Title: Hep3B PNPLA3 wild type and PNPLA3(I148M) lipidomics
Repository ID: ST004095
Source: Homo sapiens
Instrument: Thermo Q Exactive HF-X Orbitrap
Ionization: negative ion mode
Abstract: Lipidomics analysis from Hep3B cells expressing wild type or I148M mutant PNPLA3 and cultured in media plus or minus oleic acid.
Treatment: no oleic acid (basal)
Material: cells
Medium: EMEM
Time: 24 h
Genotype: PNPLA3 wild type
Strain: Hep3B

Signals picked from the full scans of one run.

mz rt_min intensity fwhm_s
242.9943 2.68 5.4e4 26
232.9862 2.70 2.4e5 25
641.3774 2.70 2.3e5 10
373.2594 2.70 8.4e4 12
777.3526 2.70 3.9e4 10
573.6499 2.70 3.8e4 7
214.4226 2.71 1.3e5 14
441.2466 2.71 1.2e5 15
512.3623 2.71 1.0e5 7
401.0823 2.71 5.8e4 23
574.4205 2.71 5.0e4 7
212.8813 2.71 4.9e4 24
1101.7811 2.71 4.9e4 6
703.3483 2.71 4.8e4 10
571.3770 2.73 4.0e4 7
506.3248 2.74 3.3e5 11
271.0159 2.74 1.7e5 29
709.3646 2.74 8.5e4 8
207.0882 2.74 5.8e4 11
207.9306 2.74 5.7e4 21
513.3464 2.74 5.0e4 4
359.0707 2.74 4.1e4 20
553.3248 2.76 1.3e5 7
638.3673 2.76 1.2e5 11
288.2927 2.76 8.2e4 8
634.3333 2.76 6.6e4 9
264.9344 2.76 3.8e4 11
577.4100 2.76 3.8e4 7
384.9350 2.77 1.0e5 26
281.2487 2.77 4.4e4 9
555.1547 2.79 4.3e4 15
592.3256 2.79 3.8e4 6
546.2811 2.80 7.4e4 8
550.3147 2.80 6.2e4 12
491.2624 2.83 2.0e5 13
423.2752 2.83 1.1e5 14
413.2461 2.87 5.3e4 12
728.4357 2.90 5.1e4 13
339.2327 2.97 3.7e4 13
467.2626 3.00 6.0e4 9
